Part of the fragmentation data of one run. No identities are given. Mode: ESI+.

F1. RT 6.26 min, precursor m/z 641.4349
m/z | 172.9619 | 186.9766 | 214.9511 | 228.9697 | 301.2000 | 611.3972 | 612.4046 | 639.3276 | 641.4354
Rel. Int. | 78 | 75 | 75 | 157 | 98 | 73 | 77 | 74 | 10000

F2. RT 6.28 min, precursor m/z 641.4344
m/z | 175.1131 | 176.0455 | 186.9735 | 188.9520 | 214.9501 | 228.9679 | 606.8970 | 611.9058 | 641.4338
Rel. Int. | 112 | 76 | 90 | 93 | 212 | 100 | 72 | 88 | 10000

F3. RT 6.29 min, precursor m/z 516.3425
m/z | 104.9635 | 123.0900 | 184.8675 | 186.9736 | 200.9350 | 214.9497 | 228.9673 | 257.2536 | 283.2543 | 301.2012 | 378.3215 | 444.3766 | 446.3980 | 496.3140 | 513.4963 | 516.3413
Rel. Int. | 693 | 1049 | 390 | 261 | 230 | 1244 | 679 | 338 | 233 | 401 | 275 | 1042 | 582 | 352 | 366 | 10000

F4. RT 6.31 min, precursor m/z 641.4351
m/z | 214.9518 | 228.9677 | 238.9147 | 638.4118 | 639.3777 | 641.4340
Rel. Int. | 292 | 125 | 104 | 144 | 172 | 10000

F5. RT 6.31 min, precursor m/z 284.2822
m/z | 83.0555 | 88.0451 | 109.0727 | 284.2823
Rel. Int. | 640 | 818 | 543 | 10000

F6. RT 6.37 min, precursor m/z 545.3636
m/z | 90.9463 | 104.9631 | 123.0914 | 157.0991 | 186.9787 | 195.0679 | 214.9516 | 228.9669 | 381.2887 | 472.4142 | 524.3410 | 543.3887 | 543.4863 | 545.3643
Rel. Int. | 105 | 239 | 155 | 204 | 349 | 116 | 162 | 281 | 110 | 92 | 122 | 168 | 132 | 10000

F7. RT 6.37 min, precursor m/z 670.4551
m/z | 172.9589 | 175.1133 | 184.8710 | 195.0684 | 226.9326 | 228.9669 | 230.9282 | 240.9496 | 252.8576 | 254.9676 | 307.1044 | 381.2903 | 519.2584 | 520.2678 | 670.4547
Rel. Int. | 115 | 82 | 258 | 276 | 79 | 298 | 101 | 85 | 115 | 79 | 121 | 99 | 370 | 102 | 10000

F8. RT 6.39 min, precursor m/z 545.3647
m/z | 104.9637 | 176.0448 | 184.8698 | 186.9755 | 200.9359 | 228.9671 | 301.1952 | 472.4166 | 524.3446 | 543.4857 | 545.3640
Rel. Int. | 189 | 161 | 171 | 83 | 77 | 302 | 80 | 105 | 106 | 104 | 10000

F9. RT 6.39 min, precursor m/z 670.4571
m/z | 117.0665 | 172.9581 | 184.8686 | 195.0698 | 196.0707 | 200.9318 | 214.9498 | 230.9261 | 233.1559 | 240.9522 | 242.8329 | 244.9423 | 252.8609 | 254.9648 | 309.1279 | 376.3619 | 519.2570 | 520.2619 | 667.3679 | 670.4554
Rel. Int. | 125 | 137 | 106 | 366 | 79 | 81 | 83 | 80 | 86 | 122 | 82 | 115 | 75 | 75 | 91 | 76 | 595 | 101 | 81 | 10000

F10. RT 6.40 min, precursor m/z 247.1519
m/z | 83.0301 | 107.0321 | 120.0553 | 124.0612 | 125.0681 | 148.0644 | 154.0515 | 165.0909 | 184.8649
Rel. Int. | 562 | 995 | 1048 | 10000 | 521 | 2131 | 668 | 773 | 498

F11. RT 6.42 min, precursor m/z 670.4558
m/z | 175.1106 | 184.8679 | 195.0691 | 214.9489 | 228.9657 | 240.9504 | 519.2595 | 520.2653 | 640.4225 | 640.9281 | 670.4556
Rel. Int. | 96 | 153 | 351 | 114 | 194 | 98 | 406 | 156 | 180 | 77 | 10000

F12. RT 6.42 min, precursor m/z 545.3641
m/z | 104.9649 | 123.0909 | 175.0168 | 176.0417 | 184.8680 | 186.9780 | 200.9348 | 214.9509 | 228.9684 | 240.9545 | 543.3621 | 543.4882 | 545.3641
Rel. Int. | 220 | 138 | 86 | 100 | 147 | 91 | 74 | 104 | 226 | 92 | 80 | 91 | 10000

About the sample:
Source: Paenibacillus
Acquired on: impact HD
Study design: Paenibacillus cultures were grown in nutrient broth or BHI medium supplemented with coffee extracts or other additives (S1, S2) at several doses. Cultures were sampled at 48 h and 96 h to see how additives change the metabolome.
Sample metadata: material: bacterial culture extract; medium: Nutrient Broth; treatment: no additive; time: 48 h
Project: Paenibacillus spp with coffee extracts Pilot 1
